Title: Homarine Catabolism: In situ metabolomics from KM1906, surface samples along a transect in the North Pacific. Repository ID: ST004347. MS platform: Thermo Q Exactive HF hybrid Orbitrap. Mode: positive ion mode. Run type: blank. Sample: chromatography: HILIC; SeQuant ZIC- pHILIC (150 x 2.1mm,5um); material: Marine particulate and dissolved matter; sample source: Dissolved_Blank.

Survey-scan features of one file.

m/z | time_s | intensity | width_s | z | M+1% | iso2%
230.995 | 864 | 3.2e4 | 15 | - | - | -
478.010 | 864 | 2.9e4 | 10 | - | - | -
156.991 | 864 | 2.6e4 | 61 | - | - | -
281.008 | 864 | 1.9e4 | 10 | - | - | -
522.816 | 864 | 1.6e4 | 11 | - | - | -
707.998 | 864 | 1.5e4 | 6 | - | - | -
235.950 | 865 | 5.6e4 | 17 | - | - | -
77.039 | 865 | 4.3e4 | 18 | - | - | -
492.876 | 865 | 4.3e4 | 14 | - | - | -
366.910 | 865 | 3.4e4 | 12 | - | - | -
481.903 | 865 | 2.9e4 | 12 | - | - | -
593.004 | 865 | 2.7e4 | 11 | - | - | -
497.831 | 865 | 2.7e4 | 19 | - | - | -
417.847 | 865 | 2.3e4 | 20 | - | - | -
445.948 | 865 | 2.0e4 | 11 | - | - | -
612.825 | 865 | 2.0e4 | 16 | - | - | -
176.961 | 865 | 1.9e4 | 31 | - | - | -
122.060 | 865 | 1.8e4 | 45 | - | - | -
259.928 | 865 | 1.8e4 | 17 | - | - | -
512.906 | 865 | 1.8e4 | 6 | - | - | -
120.957 | 865 | 1.7e4 | 9 | - | - | -
166.014 | 866 | 5.7e4 | 25 | - | - | -
722.863 | 866 | 2.5e4 | 12 | - | - | -
486.859 | 866 | 2.4e4 | 13 | - | - | -
333.968 | 866 | 2.1e4 | 15 | - | - | -
135.024 | 866 | 1.5e4 | 8 | - | - | -
487.920 | 867 | 5.0e4 | 12 | - | - | -
602.914 | 867 | 4.7e4 | 12 | - | - | -
712.953 | 867 | 2.2e4 | 7 | - | - | -
72.045 | 867 | 2.0e4 | 19 | - | - | -
188.128 | 867 | 1.9e4 | 46 | - | - | -
256.165 | 867 | 1.7e4 | 19 | - | - | -
380.885 | 867 | 1.6e4 | 18 | - | - | -
223.977 | 868 | 6.1e4 | 339 | - | - | -
240.906 | 868 | 5.8e4 | 20 | - | - | -
297.897 | 868 | 3.1e4 | 25 | - | - | -
251.985 | 868 | 2.3e4 | 118 | - | - | -
244.024 | 868 | 2.2e4 | 25 | - | - | -
159.065 | 868 | 1.9e4 | 126 | - | - | -
227.267 | 868 | 1.9e4 | 26 | - | - | -
